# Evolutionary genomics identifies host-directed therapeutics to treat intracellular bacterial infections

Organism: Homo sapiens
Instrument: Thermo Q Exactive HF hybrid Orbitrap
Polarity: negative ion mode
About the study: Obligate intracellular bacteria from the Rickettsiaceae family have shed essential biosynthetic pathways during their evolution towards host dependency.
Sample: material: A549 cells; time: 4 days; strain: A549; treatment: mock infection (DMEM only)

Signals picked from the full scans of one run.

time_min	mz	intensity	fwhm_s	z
0.02	228.9790	7.2e5	2	-
0.04	232.9752	7.4e5	10	-
0.06	231.9315	2.8e5	6	-
0.37	494.1063	1.1e6	1	-
0.37	492.1093	1.1e6	1	-
0.39	243.9678	2.6e5	2	-
0.39	222.8294	2.5e5	2	-
0.39	224.8264	2.4e5	2	-
0.39	226.9779	4.8e5	2	-
0.39	245.1029	2.0e5	2	-
0.40	243.1235	1.9e5	3	-
0.41	280.9523	1.2e6	3	-
0.41	255.1601	8.7e5	2	-
0.41	227.0920	7.7e5	3	-
0.41	294.9515	4.3e5	2	-
0.41	221.0815	3.4e5	2	-
0.41	282.9480	3.3e5	3	-
0.41	255.1235	2.8e5	4	-
0.41	342.9437	2.1e5	2	-
0.42	265.1479	1.5e6	3	1
0.42	311.1686	1.4e6	3	1
0.42	339.1998	1.3e6	2	1
0.42	497.1677	1.2e6	2	-
0.42	293.1758	1.2e6	3	1
0.42	252.0732	8.2e5	3	-
0.42	248.0799	7.4e5	2	2
0.42	239.1286	4.8e5	7	-
0.42	236.0781	4.1e5	4	-
0.42	297.1530	4.0e5	3	-
0.42	447.1346	3.3e5	2	-
0.42	250.1447	2.1e5	2	-
0.42	341.1087	3.6e5	2	-
0.44	470.9877	1.7e6	2	-
0.44	333.1556	1.6e6	3	-
0.44	359.9983	1.5e6	3	-
0.44	407.1925	1.4e6	2	-
0.44	402.9998	1.3e6	1	-
0.44	552.9909	1.2e6	1	-
0.44	312.0951	1.0e6	2	-
0.44	388.9847	1.0e6	2	-
0.44	345.1555	7.5e5	2	-
0.44	538.9756	7.3e5	1	-
0.44	456.9721	6.3e5	1	-
0.44	389.1817	6.3e5	2	-
0.44	374.9686	5.8e5	2	-
0.44	620.9787	5.8e5	2	-
0.44	688.9661	5.3e5	3	-
0.44	271.1187	5.2e5	3	-
0.44	299.1498	5.1e5	3	-
0.44	228.1601	5.0e5	3	-
0.44	606.9637	4.9e5	2	-
0.44	241.1076	4.6e5	5	-
0.44	449.2392	4.5e5	5	-
0.44	331.1400	4.5e5	4	-
0.44	329.1605	4.5e5	4	-
0.44	403.1971	4.3e5	3	-
0.44	257.1394	4.1e5	4	-
0.44	449.2029	4.0e5	2	-
0.44	361.1506	3.9e5	2	-
0.44	315.1449	3.7e5	5	-
0.44	347.1710	3.7e5	2	-
0.44	287.1136	3.3e5	2	-
0.44	387.1663	3.0e5	2	-
0.44	401.1813	2.8e5	5	-
0.44	405.1762	2.6e5	2	-
0.44	281.1393	2.5e5	5	-
0.44	301.7929	1.2e6	3	-
0.44	306.2520	3.6e5	3	-
0.46	298.9230	3.0e5	2	-
0.46	298.8492	2.2e5	2	-
0.46	229.1441	2.0e5	4	-
0.46	327.1449	4.5e5	6	-
0.46	239.0918	3.6e5	5	-
0.46	488.1682	3.6e5	3	-
0.46	324.1791	3.0e5	2	-
0.46	227.1285	2.5e5	2	-
0.46	484.1759	2.4e5	2	-
0.46	498.1918	2.3e5	3	-
0.46	283.1547	2.3e5	3	-
0.46	310.1635	2.1e5	2	-
0.47	438.1703	3.7e5	3	-
0.47	239.0670	3.5e5	6	-
0.47	273.9672	3.4e5	2	-
0.47	359.1712	2.2e5	4	-
0.47	375.1786	2.1e5	2	-
0.47	257.1029	2.1e5	3	-
0.47	434.1966	2.0e5	3	-
0.47	401.2404	2.0e5	3	-
0.48	374.1755	4.7e5	3	-
0.48	477.2347	2.6e5	3	-
0.48	405.2133	2.5e5	3	-
0.48	273.1345	1.9e5	3	-
0.48	417.1765	1.9e5	3	-
0.48	431.2286	1.9e5	6	-
0.48	417.2132	1.9e5	3	-
0.48	375.2024	1.9e5	3	-
0.48	502.1839	1.8e5	2	-
0.49	335.1104	5.2e5	3	-
0.49	221.1178	5.1e5	3	1
0.49	317.1604	3.1e5	6	-
